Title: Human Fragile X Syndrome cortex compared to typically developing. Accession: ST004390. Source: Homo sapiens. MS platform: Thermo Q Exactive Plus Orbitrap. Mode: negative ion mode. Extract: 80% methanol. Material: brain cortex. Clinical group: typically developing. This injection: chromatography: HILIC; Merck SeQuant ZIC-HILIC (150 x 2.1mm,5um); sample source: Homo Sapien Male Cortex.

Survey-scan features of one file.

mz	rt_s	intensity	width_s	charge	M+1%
129.038	527	8.0e5	27	-	-
146.050	527	4.8e5	11	-	-
214.048	528	2.9e7	20	1	6
102.055	528	9.3e6	25	-	-
182.058	528	1.9e6	25	-	-
74.023	528	1.1e6	7	-	-
244.059	528	8.1e5	27	-	-
88.039	530	9.3e6	7	1	3
78.958	530	2.6e6	13	-	-
96.968	530	2.5e6	8	-	-
104.034	530	2.4e6	10	1	5
112.039	530	2.3e6	16	-	-
116.070	530	1.5e6	6	-	-
174.116	530	6.2e5	6	-	-
174.056	531	6.1e5	17	-	-
110.984	531	5.0e5	25	-	-
146.045	533	7.6e7	23	1	6
128.034	533	1.3e7	25	-	-
115.002	533	3.5e6	7	-	-
74.023	533	1.5e6	4	-	-
174.040	534	3.7e8	25	1	7
130.050	534	2.7e7	23	1	6
114.018	534	7.5e6	27	-	-
156.029	534	4.5e6	25	1	6
104.034	534	2.5e6	11	-	-
175.037	534	1.4e6	25	-	-
112.039	535	2.6e6	11	1	6
115.002	537	3.7e6	13	-	-
174.050	537	1.2e6	25	-	-
174.046	538	2.1e6	27	-	-
300.049	538	6.9e5	25	1	25
89.023	540	1.3e7	7	-	-
133.032	540	1.6e6	10	-	-
116.070	540	1.4e6	8	-	-
174.087	541	6.6e5	20	-	-
131.081	542	1.4e6	14	-	-
239.115	543	3.1e6	16	1	10
130.086	544	3.8e6	49	-	-
133.032	544	2.0e6	7	1	18
217.083	544	1.9e6	17	1	11
93.033	544	1.2e6	4	-	-
112.050	544	1.1e6	18	1	7
89.023	545	1.4e7	11	-	-
132.029	547	4.5e7	18	-	-
171.006	547	1.9e6	17	-	-
426.023	547	1.1e6	20	1	12
247.094	550	2.8e6	19	1	10
102.055	550	1.1e6	13	-	-
129.018	550	6.2e5	6	-	-
287.050	550	5.1e5	13	1	12
606.075	551	9.3e5	20	-	-
215.067	551	5.3e5	17	-	-
73.028	552	8.6e5	9	-	-
261.038	552	6.3e5	18	1	9
243.099	552	5.3e5	20	1	10
273.038	553	5.7e6	17	1	8
76.969	555	8.0e5	45	-	-
203.067	557	9.9e5	24	1	9
157.122	557	7.7e5	25	-	-
89.023	558	1.3e7	7	-	-
96.968	558	5.0e5	7	-	-
117.018	560	9.8e6	19	1	5
147.029	560	4.4e6	16	1	6
94.979	560	2.3e6	33	-	-
274.105	560	1.4e6	19	1	12
129.018	560	1.4e6	16	1	6
233.078	561	2.7e6	20	1	9
260.089	563	1.3e6	16	1	11
89.023	564	1.1e7	6	-	-
76.969	564	8.1e5	6	-	-
106.040	564	7.7e5	6	-	-
96.968	565	3.0e6	6	-	-
258.039	565	1.7e6	17	1	7
78.958	567	5.1e6	10	-	-
239.016	567	1.3e6	16	-	-
191.019	567	5.3e5	25	-	-
135.029	568	9.2e5	14	1	4
229.012	571	1.8e6	14	1	6
102.055	571	5.8e5	7	-	-
89.023	573	1.1e7	9	-	-
140.011	573	5.5e6	17	1	3
78.958	574	1.9e7	9	-	-
237.989	574	8.0e5	13	1	3
78.958	576	2.3e7	6	1	0
115.002	576	5.9e5	6	-	-
102.055	577	6.0e5	6	-	-
76.969	578	7.4e5	24	-	-
78.958	580	3.4e7	7	-	-
93.033	580	1.2e6	30	-	-
219.062	580	4.9e5	26	1	10
89.023	581	1.3e7	9	-	-
96.968	583	5.2e7	16	1	0
194.946	583	2.3e7	24	-	-
176.935	583	2.1e7	26	-	-
130.086	583	3.7e6	46	-	-
158.924	583	2.3e6	26	-	-
116.071	583	1.8e6	45	1	7
292.924	583	1.6e6	22	-	-
112.050	583	9.7e5	13	-	-
102.055	583	7.0e5	10	-	-
78.958	584	3.5e7	13	-	-
414.846	584	3.9e6	13	1	5
512.823	584	1.3e6	13	1	6
93.033	584	1.2e6	4	-	-
216.928	584	4.9e5	32	-	-
89.023	588	1.4e7	10	-	-
112.050	588	9.2e5	20	-	-
106.040	588	7.0e5	6	-	-
221.060	590	3.3e6	17	1	8
93.033	590	1.2e6	7	-	-
261.029	593	9.4e5	15	1	7
133.013	594	3.6e7	19	1	5
115.002	594	4.5e6	19	1	4
275.022	594	7.4e5	10	1	9
445.053	594	7.3e5	17	1	12
333.059	596	6.5e6	16	1	10
94.979	596	1.8e6	14	-	-
334.880	596	1.2e6	9	1	4
93.033	596	1.2e6	4	-	-
357.000	596	8.3e5	16	1	7
106.040	596	4.9e5	7	-	-
387.010	597	6.2e5	10	1	11
254.913	598	2.7e6	9	-	-
236.902	598	2.3e6	10	-	-
289.033	599	5.2e6	11	1	8
560.141	599	1.2e6	11	1	22
321.063	600	3.3e6	10	-	-
565.048	600	3.2e6	16	1	17
320.067	600	8.3e5	11	-	-
193.035	600	6.3e5	14	-	-
93.033	601	1.3e6	14	-	-
102.055	601	7.0e5	9	-	-
179.055	603	4.1e7	17	1	7
78.958	603	1.3e7	9	-	-
174.946	603	3.7e6	14	-	-
161.045	603	3.7e6	17	1	6
285.019	603	1.2e6	11	1	6
274.141	603	9.6e5	19	1	11
125.023	603	5.8e5	16	-	-
272.000	603	8.6e5	14	-	-
277.033	604	6.7e6	11	1	7
203.067	604	2.9e6	11	1	8
146.045	604	2.2e6	16	1	6
132.029	604	9.3e5	16	-	-
87.007	604	8.9e5	16	-	-
319.044	604	6.9e5	14	-	-
234.913	604	5.7e5	15	-	-
367.105	604	3.8e6	10	1	14
359.120	604	1.2e6	11	-	-
306.077	604	1.1e6	16	1	14
366.109	604	9.5e5	10	-	-
96.968	606	2.6e7	14	-	-
89.023	606	1.1e7	6	-	-
189.051	606	2.6e6	16	1	6
106.040	607	1.7e6	6	-	-
317.099	607	1.7e6	15	-	-
115.003	607	1.2e6	9	-	-
107.035	607	6.5e5	4	-	-
128.034	608	1.9e6	30	-	-
116.070	608	1.4e6	120	-	-
303.083	609	3.4e7	23	-	-
285.073	609	2.1e7	23	1	12
395.064	609	9.5e5	13	1	13
305.088	609	6.3e5	20	-	-
89.023	610	1.2e7	9	-	-
135.029	611	4.5e6	21	1	4
304.087	611	4.3e6	22	-	-
184.985	611	2.9e6	26	1	3
112.050	611	9.6e5	16	-	-
76.969	611	6.8e5	13	-	-
207.014	611	5.2e5	20	-	-
401.060	612	3.8e6	24	-	-
78.958	613	4.7e6	7	-	-
152.985	614	5.8e5	17	-	-
362.051	616	1.3e6	20	1	11
443.017	616	5.8e5	24	1	18
89.023	617	9.7e6	9	-	-
78.958	618	2.7e6	10	-	-
106.040	618	8.1e5	10	-	-
425.081	620	3.2e6	22	-	-
76.969	621	6.7e5	10	-	-
563.114	622	1.6e6	22	-	-
489.077	622	1.5e6	18	1	16
607.175	622	6.2e5	17	-	-
89.023	624	1.0e7	12	-	-
125.023	626	5.6e5	30	-	-
94.979	627	1.9e6	26	-	-
112.050	628	8.1e5	12	-	-
205.035	630	3.1e6	32	1	9
93.033	630	1.3e6	163	-	-
133.013	630	8.4e5	9	-	-
241.012	631	7.4e5	16	1	7
130.086	633	3.1e6	45	-	-
112.050	633	8.9e5	6	-	-
271.057	633	1.5e6	15	1	11
289.068	634	2.1e6	15	1	12
259.022	639	1.3e7	19	1	7
94.979	639	1.9e6	15	-	-
519.052	639	1.6e6	12	1	14
337.000	639	6.3e5	16	-	-
89.023	642	8.7e6	12	-	-
78.958	642	1.8e6	12	-	-
112.050	642	8.1e5	28	-	-
102.055	643	6.3e5	98	-	-
166.974	646	6.1e5	20	-	-
236.023	647	1.0e6	15	1	7
611.145	647	8.6e5	19	1	26
275.089	651	2.8e6	16	1	12
243.062	652	1.7e6	16	-	-
261.073	653	3.2e6	16	1	11
89.023	655	9.3e6	10	-	-
94.979	655	2.0e6	13	-	-
106.040	655	8.7e5	20	-	-
96.959	656	2.3e6	6	-	-
229.046	656	1.3e6	15	1	9
247.057	658	2.1e6	15	1	9
89.023	661	7.1e6	6	-	-
78.958	662	9.4e5	10	-	-
442.017	662	8.9e5	20	1	11
98.955	663	4.9e5	7	-	-
96.959	665	1.2e7	6	-	-
174.937	668	5.9e5	23	-	-
96.959	669	1.6e7	4	1	0
191.019	669	1.1e7	26	-	-
111.008	669	1.4e6	28	1	7
194.927	671	3.2e6	13	-	-
192.022	672	8.0e5	26	1	22
96.959	674	1.7e7	10	-	-
216.909	674	8.4e5	18	-	-
138.970	675	4.6e6	19	1	3
94.979	675	3.6e6	20	-	-
89.023	677	8.8e6	10	-	-
130.086	680	2.7e6	79	-	-
112.050	680	8.2e5	9	-	-
106.040	680	5.0e5	13	-	-
604.071	683	5.0e5	18	-	-
89.023	684	6.6e6	4	-	-
96.968	684	9.6e5	55	-	-
88.039	685	5.4e5	9	-	-
89.023	688	8.2e6	10	-	-
76.969	688	7.6e5	50	-	-
78.958	691	7.8e5	13	-	-
131.081	697	5.1e5	19	-	-
306.077	700	5.6e5	100	-	-
89.023	701	7.1e6	9	-	-
78.958	704	7.0e5	25	-	-
89.023	709	7.5e6	9	-	-
88.039	709	4.8e5	20	-	-
112.050	713	8.3e5	33	1	6
89.023	714	7.5e6	9	-	-
237.007	720	2.0e6	16	1	7
129.018	720	7.4e5	19	-	-
89.023	726	6.4e6	6	-	-
112.050	739	8.6e5	26	-	-
96.968	741	7.2e5	12	-	-
78.958	741	5.7e5	7	-	-
102.055	744	5.9e5	31	1	6
94.979	745	2.2e6	19	-	-
112.050	748	7.3e5	6	-	-
88.039	748	5.5e5	26	-	-
78.958	748	5.3e5	14	-	-
230.151	748	7.6e5	20	-	-
89.023	749	7.4e6	12	-	-
94.979	751	2.1e6	7	-	-
319.064	752	5.4e5	33	-	-
112.050	754	5.2e5	10	-	-
145.097	755	1.4e7	20	1	0
146.101	755	9.6e5	20	1	4
320.062	757	1.1e7	16	-	-
240.051	757	2.4e6	16	-	-
302.052	757	8.4e6	16	1	12
110.024	758	8.8e5	14	1	6
321.066	760	1.5e6	15	-	-
342.044	760	6.9e5	20	-	-
128.034	760	5.1e5	36	-	-
96.968	764	6.7e5	6	-	-
112.050	765	6.4e5	9	-	-
89.023	767	6.3e6	6	-	-
106.040	767	1.0e6	10	-	-
78.958	768	4.8e5	10	-	-
102.055	771	4.9e5	20	-	-
106.040	773	8.0e5	9	1	5
89.023	774	6.0e6	12	-	-
94.979	777	2.3e6	54	-	-
89.023	780	6.3e6	7	1	4
130.086	780	1.9e6	32	-	-
112.050	780	6.5e5	16	-	-
96.968	783	5.9e5	6	-	-
93.033	788	1.1e6	121	-	-
96.968	788	6.1e5	7	-	-
347.216	790	5.7e5	19	-	-
521.328	791	8.4e5	17	1	22
173.103	793	1.9e7	25	1	7
131.081	793	7.0e6	25	1	5
369.198	793	1.2e6	25	-	-
156.077	793	6.9e5	25	-	-
130.086	796	2.2e6	17	1	6
112.050	796	7.9e5	22	-	-
102.055	796	5.6e5	90	-	-
89.023	797	6.9e6	10	1	3
76.969	804	8.6e5	96	-	-
96.968	804	5.3e5	12	-	-
172.957	806	1.9e6	146	-	-
154.946	806	1.0e6	65	-	-
106.040	813	4.8e5	10	-	-
96.968	815	5.1e5	10	-	-
89.023	817	5.7e6	12	-	-
130.086	817	1.8e6	26	-	-
112.050	817	7.2e5	15	-	-
96.968	820	5.0e5	9	-	-
89.023	829	5.2e6	10	-	-
94.979	831	2.1e6	9	-	-
130.086	836	1.7e6	12	-	-
89.023	848	5.4e6	12	-	-
106.040	850	8.3e5	10	1	4
130.086	854	1.8e6	89	-	-
112.050	854	6.9e5	25	-	-
89.023	855	5.6e6	16	1	4
76.969	857	7.9e5	41	-	-
89.023	873	4.8e6	13	-	-
76.969	874	7.9e5	89	-	-
94.979	877	2.1e6	34	-	-
106.040	879	8.0e5	4	-	-
106.040	886	6.8e5	12	-	-
89.023	898	5.1e6	12	-	-
106.040	898	8.2e5	7	1	6
106.040	905	1.2e6	7	1	6
112.050	909	7.1e5	26	-	-
89.023	915	4.7e6	4	-	-
106.040	923	1.2e6	7	-	-
89.023	924	4.5e6	7	-	-
112.050	926	6.6e5	9	-	-
106.040	933	6.0e5	7	-	-
94.979	934	2.0e6	32	-	-
112.050	934	5.2e5	10	-	-
130.086	936	1.3e6	9	-	-
106.040	943	1.1e6	7	-	-
107.035	943	5.3e5	6	-	-
130.086	945	1.5e6	6	-	-
112.050	945	5.6e5	12	-	-
89.023	946	4.5e6	18	-	-
112.050	952	5.5e5	6	-	-
112.050	958	6.4e5	6	-	-
106.040	959	9.0e5	7	1	7
106.040	966	9.8e5	9	-	-
112.050	966	6.5e5	4	-	-
106.040	974	7.8e5	6	-	-
89.023	975	4.5e6	4	-	-
112.050	975	6.3e5	16	-	-
89.023	983	4.1e6	9	-	-
106.040	983	5.6e5	7	-	-
112.050	987	5.3e5	6	-	-
